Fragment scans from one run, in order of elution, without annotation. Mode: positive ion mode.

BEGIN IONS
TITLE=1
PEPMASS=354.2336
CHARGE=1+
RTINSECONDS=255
81.0700 7
88.0560 3
93.0702 4
95.0856 5
109.1013 5
123.1165 4
125.0964 7
137.0595 5
189.1107 4
209.0794 5
243.8097 4
354.2335 100
END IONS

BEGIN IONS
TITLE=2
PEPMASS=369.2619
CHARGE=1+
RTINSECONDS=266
123.0419 6
147.0398 3
179.1067 3
209.0785 5
239.1607 3
323.1467 3
351.1806 4
369.2618 100
END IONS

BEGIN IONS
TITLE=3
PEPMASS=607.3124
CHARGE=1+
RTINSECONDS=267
148.0760 26
166.0866 100
223.1904 5
238.7477 4
270.0356 5
291.1709 14
319.8609 4
443.5311 4
455.8324 4
578.6728 5
END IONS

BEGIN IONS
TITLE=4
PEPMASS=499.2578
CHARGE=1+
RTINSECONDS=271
127.1353 3
140.0685 3
158.8179 3
158.8313 3
251.0968 3
269.1063 29
287.1168 93
288.1212 7
305.1276 100
306.1320 5
356.1194 3
499.2580 29
END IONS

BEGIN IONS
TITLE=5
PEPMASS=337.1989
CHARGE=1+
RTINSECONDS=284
52.0745 4
78.9405 4
81.0700 13
109.1011 6
118.9244 5
150.0913 15
312.9337 5
319.2265 6
337.1985 100
END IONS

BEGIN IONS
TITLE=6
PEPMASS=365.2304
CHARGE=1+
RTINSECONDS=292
74.0663 4
172.9771 3
294.2076 4
365.2295 100
END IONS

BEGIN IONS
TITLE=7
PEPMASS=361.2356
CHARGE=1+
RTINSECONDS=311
51.0342 52
90.9767 85
195.8724 64
275.1976 79
308.3430 67
345.2441 100
END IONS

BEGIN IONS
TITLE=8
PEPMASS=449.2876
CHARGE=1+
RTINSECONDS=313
50.9890 6
146.0600 19
150.0779 5
213.0676 7
289.0525 6
306.2159 7
449.2870 100
END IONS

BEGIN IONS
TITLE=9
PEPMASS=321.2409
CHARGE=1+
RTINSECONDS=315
81.0702 6
123.9096 5
183.9786 6
321.2403 100
END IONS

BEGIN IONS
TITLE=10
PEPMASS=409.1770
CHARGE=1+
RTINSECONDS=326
69.0697 5
69.8902 7
80.0755 6
81.0702 11
90.9525 6
237.1105 9
409.1751 100
END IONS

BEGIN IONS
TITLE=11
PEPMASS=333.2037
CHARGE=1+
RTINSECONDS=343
69.0700 3
79.0845 3
127.9527 4
135.0805 6
135.9052 4
162.2090 4
333.2038 100
END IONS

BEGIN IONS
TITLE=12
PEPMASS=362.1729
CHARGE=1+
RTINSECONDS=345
54.0580 4
90.9767 5
345.2440 6
362.1730 100
END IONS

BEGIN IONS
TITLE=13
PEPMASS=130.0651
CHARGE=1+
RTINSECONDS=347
67.0547 3
77.9990 8
80.9310 2
83.0856 3
84.0446 4
86.0064 4
86.9173 2
87.0042 100
88.9528 17
91.0544 3
96.0094 14
103.0543 5
111.9684 4
113.8434 2
113.9638 26
122.0197 2
125.9609 5
128.0615 3
130.0653 26
END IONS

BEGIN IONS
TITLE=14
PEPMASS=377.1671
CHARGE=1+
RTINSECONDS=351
56.9654 27
64.0720 7
99.8969 6
152.9527 7
170.9632 32
188.9743 18
189.9777 8
191.9342 8
281.1792 16
295.1945 38
299.1892 72
313.2071 13
317.2008 29
359.1589 9
377.1652 100
END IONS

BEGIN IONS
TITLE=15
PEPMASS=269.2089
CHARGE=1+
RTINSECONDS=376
69.0703 5
108.9672 5
123.0419 13
269.2090 100
END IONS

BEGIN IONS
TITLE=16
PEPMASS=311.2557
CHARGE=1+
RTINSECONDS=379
65.9665 2
67.0896 2
123.0415 13
181.0827 6
223.0940 5
232.0317 3
237.1091 8
246.2133 3
311.2558 100
END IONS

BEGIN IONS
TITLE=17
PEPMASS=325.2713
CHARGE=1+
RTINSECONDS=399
101.8628 8
107.0858 9
109.1012 8
121.0200 9
123.0414 17
179.0674 9
181.0683 22
193.0855 7
195.1003 9
209.0797 9
237.1094 13
254.9284 8
257.8657 8
267.1175 10
307.1710 9
325.2709 100
END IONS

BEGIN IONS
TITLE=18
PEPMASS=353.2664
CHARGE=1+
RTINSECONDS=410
50.0132 6
93.0703 7
101.0604 5
109.1010 6
111.9065 6
112.0788 6
123.0416 14
145.9455 7
181.0843 10
209.0790 7
228.1310 6
230.1410 9
237.1096 13
295.1458 7
353.2668 100
END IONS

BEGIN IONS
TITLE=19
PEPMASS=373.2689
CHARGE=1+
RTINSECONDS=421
56.8973 4
89.0105 4
99.0040 5
123.0419 8
283.2637 24
284.2665 12
328.9226 7
373.2696 100
END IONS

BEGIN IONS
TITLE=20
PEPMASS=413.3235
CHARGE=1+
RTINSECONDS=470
123.0420 17
209.0788 10
223.0948 9
306.2189 6
325.0668 6
375.2077 6
389.9803 5
413.3244 100
END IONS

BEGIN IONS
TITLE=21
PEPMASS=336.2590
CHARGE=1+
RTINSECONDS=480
64.9779 64
71.9154 10
234.9862 10
304.0928 11
336.2591 100
END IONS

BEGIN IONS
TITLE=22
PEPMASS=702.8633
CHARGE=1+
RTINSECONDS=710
65.9309 1
90.9767 43
158.9643 57
226.9517 100
274.8183 1
294.9389 4
358.1843 1
362.9257 14
405.3848 2
438.8385 2
493.4336 2
509.6159 2
625.1880 2
696.1827 2
END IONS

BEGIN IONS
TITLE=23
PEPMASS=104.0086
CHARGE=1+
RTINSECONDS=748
56.9653 1
58.0657 2
60.9869 8
62.9296 2
78.9973 18
84.9599 4
97.0077 100
99.0033 6
END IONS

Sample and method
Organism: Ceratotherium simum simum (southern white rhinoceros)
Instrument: Q Exactive
Run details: method: C18 reverse phase, positive ESI, Q Exactive; latitude and longitude as deposited: 32.88 N, 117.23 W; setting: zoo; extract: methanol-water (1:1); material: feces; health: healthy; sex: female
Title: SD Zoo - Rhino fecal samples 2019
Repository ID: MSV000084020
